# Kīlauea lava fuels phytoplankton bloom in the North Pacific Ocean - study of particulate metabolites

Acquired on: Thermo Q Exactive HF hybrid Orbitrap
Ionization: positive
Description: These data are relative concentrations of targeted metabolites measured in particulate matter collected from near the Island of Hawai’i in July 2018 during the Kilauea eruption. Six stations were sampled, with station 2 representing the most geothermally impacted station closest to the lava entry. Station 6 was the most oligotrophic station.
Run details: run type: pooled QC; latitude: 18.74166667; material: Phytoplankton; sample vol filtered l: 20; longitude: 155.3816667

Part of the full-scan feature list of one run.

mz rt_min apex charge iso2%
99.532 0.61 2.0e6 - -
168.565 0.61 1.9e6 - -
293.434 0.61 1.8e6 2 -
332.604 0.61 1.8e6 - -
234.482 0.61 1.8e6 - -
140.503 0.61 1.6e6 - -
131.996 0.61 1.6e6 - -
185.498 0.61 1.5e6 - -
373.916 0.61 1.4e6 2 -
431.936 0.61 1.4e6 - -
156.997 0.61 1.3e6 - -
104.031 0.61 1.3e6 - -
299.443 0.61 1.3e6 - -
445.392 0.61 1.3e6 2 -
356.922 0.61 1.2e6 - -
234.464 0.61 1.2e6 - -
446.391 0.61 1.2e6 2 -
365.927 0.61 1.1e6 2 -
367.400 0.61 1.1e6 - -
378.433 0.61 1.1e6 - -
339.928 0.61 1.0e6 2 -
359.411 0.61 9.8e5 2 -
139.985 0.61 9.8e5 - -
360.410 0.61 9.8e5 - -
98.551 0.61 9.5e5 - -
294.432 0.61 9.5e5 - -
257.998 0.61 9.3e5 - -
181.979 0.61 9.3e5 - -
303.451 0.61 9.1e5 - -
225.459 0.61 9.0e5 - -
218.451 0.61 9.0e5 - -
148.492 0.61 8.9e5 - -
235.494 0.61 8.9e5 - -
149.478 0.61 8.6e5 - -
198.005 0.61 8.5e5 - -
154.013 0.61 7.9e7 2 -
141.051 0.61 6.2e7 1 15
164.067 0.61 5.5e7 1 14
102.034 0.61 4.9e7 - -
174.527 0.61 4.6e7 2 -
162.002 0.61 4.2e7 2 -
97.992 0.61 3.1e7 - -
155.012 0.61 2.4e7 1 -
150.494 0.61 2.2e7 - -
90.526 0.61 1.6e7 - -
159.500 0.61 1.4e7 2 -
175.526 0.61 1.3e7 - -
164.017 0.61 1.3e7 2 -
139.018 0.61 1.3e7 1 -
138.986 0.61 8.2e6 - -
163.001 0.61 6.2e6 - -
147.992 0.61 6.2e6 - -
141.489 0.61 5.6e6 - -
169.991 0.61 5.6e6 - -
158.483 0.61 3.6e6 - -
242.484 0.61 3.6e6 2 -
245.972 0.61 3.2e6 - -
305.940 0.61 2.8e6 2 -
136.484 0.61 2.3e6 - -
197.006 0.61 2.3e6 2 -
172.006 0.61 2.2e6 - -
155.512 0.61 2.2e6 - -
290.944 0.61 1.8e6 2 -
223.986 0.61 1.8e6 - -
156.011 0.61 1.8e6 - -
386.422 0.61 1.6e6 2 -
436.915 0.61 1.5e6 1 -
333.444 0.61 1.5e6 - -
91.028 0.61 1.5e6 - -
134.499 0.61 1.4e6 - -
337.930 0.61 1.4e6 3 -
167.488 0.61 1.4e6 - -
126.005 0.61 1.3e6 - -
216.471 0.61 1.3e6 - -
313.929 0.61 1.3e6 - -
314.946 0.61 1.2e6 - -
242.977 0.61 1.2e6 - -
161.515 0.61 1.2e6 - -
337.264 0.61 1.2e6 3 -
366.925 0.61 1.2e6 - -
139.487 0.61 1.1e6 - -
424.897 0.61 1.1e6 - -
131.498 0.61 1.1e6 - -
176.027 0.61 1.1e6 - -
295.462 0.61 1.0e6 - -
243.483 0.61 1.0e6 - -
438.403 0.61 1.0e6 - -
292.959 0.61 1.0e6 - -
307.431 0.61 9.6e5 - -
186.497 0.61 9.2e5 - -
231.975 0.61 9.2e5 - -
485.373 0.61 9.2e5 - -
102.527 0.61 9.1e5 - -
372.899 0.61 9.0e5 - -
284.429 0.61 8.7e5 - -
105.492 0.61 8.5e5 - -
165.016 0.61 8.5e5 - -
315.975 0.61 8.4e5 - -
171.008 0.62 1.8e7 - -
182.516 0.62 1.6e7 - -
244.974 0.62 8.7e6 2 -
304.942 0.62 5.2e6 2 -
288.983 0.62 4.4e6 - -
233.465 0.62 4.0e6 - -
122.547 0.62 3.5e6 - -
224.460 0.62 3.2e6 2 -
222.987 0.62 2.9e6 - -
312.931 0.62 2.8e6 2 -
230.976 0.62 2.6e6 - -
317.466 0.62 2.5e6 - -
313.947 0.62 2.2e6 2 -
318.465 0.62 2.2e6 2 -
183.514 0.62 2.1e6 - -
146.975 0.62 2.1e6 - -
311.458 0.62 2.0e6 2 -
326.453 0.62 2.0e6 - -
331.938 0.62 1.8e6 - -
160.498 0.62 1.8e6 - -
180.013 0.62 1.8e6 - -
302.452 0.62 1.7e6 2 -
294.464 0.62 1.6e6 2 -
171.508 0.62 1.6e6 - -
223.488 0.62 1.4e6 - -
190.504 0.62 1.4e6 - -
221.971 0.62 1.2e6 - -
301.423 0.62 1.2e6 - -
377.935 0.62 1.2e6 - -
265.487 0.62 1.2e6 - -
291.961 0.62 1.2e6 3 -
232.449 0.62 1.2e6 - -
492.362 0.62 1.1e6 - -
320.919 0.62 1.1e6 - -
185.005 0.62 1.1e6 - -
219.468 0.62 1.0e6 - -
183.017 0.62 1.0e6 - -
364.910 0.62 1.0e6 - -
155.980 0.62 9.9e5 - -
292.417 0.62 9.6e5 - -
222.627 0.62 9.4e5 - -
314.977 0.62 9.3e5 - -
176.026 0.62 9.0e5 - -
253.979 0.62 9.0e5 - -
321.936 0.62 8.9e5 - -
426.894 0.62 8.5e5 - -
231.993 0.62 8.4e5 - -
202.997 0.62 5.4e7 1 13
244.024 0.62 2.0e7 1 13
221.008 0.62 1.3e7 1 11
236.985 0.62 1.2e7 - -
218.975 0.62 1.2e7 - -
203.998 0.62 6.1e6 - -
183.532 0.62 5.7e6 - -
179.981 0.62 4.4e6 - -
260.001 0.62 3.9e6 - -
197.992 0.62 3.4e6 - -
325.455 0.62 3.4e6 2 -
195.959 0.62 3.3e6 - -
385.424 0.62 2.4e6 2 -
257.498 0.62 2.4e6 - -
322.934 0.62 2.4e6 - -
250.473 0.62 2.4e6 - -
195.040 0.62 2.4e6 2 -
252.962 0.62 2.2e6 - -
340.945 0.62 2.1e6 - -
168.505 0.62 1.9e6 - -
317.967 0.62 1.8e6 - -
173.023 0.62 1.7e6 - -
330.923 0.62 1.6e6 - -
191.521 0.62 1.5e6 - -
338.912 0.62 1.5e6 - -
172.524 0.62 1.5e6 - -
165.508 0.62 1.4e6 - -
178.996 0.62 1.4e6 - -
262.966 0.62 1.4e6 - -
393.412 0.62 1.3e6 - -
183.016 0.62 1.3e6 - -
377.435 0.62 1.3e6 - -
312.456 0.62 1.3e6 - -
324.932 0.62 1.2e6 - -
184.531 0.62 1.2e6 - -
211.479 0.62 1.1e6 - -
503.870 0.62 1.1e6 - -
213.969 0.62 1.0e6 - -
171.509 0.62 9.7e5 - -
484.373 0.62 9.4e5 - -
221.957 0.62 9.3e5 - -
238.982 0.62 9.3e5 - -
258.497 0.62 9.2e5 - -
283.479 0.62 9.2e5 - -
374.914 0.62 9.2e5 - -
270.954 0.62 9.1e5 - -
333.270 0.62 9.1e5 - -
298.452 0.62 8.7e5 - -
378.934 0.62 8.5e5 - -
291.943 0.62 8.5e5 - -
368.940 0.63 6.4e6 - -
229.958 0.63 4.4e6 - -
142.939 0.63 4.1e6 - -
384.917 0.63 2.9e6 - -
245.936 0.63 2.5e6 - -
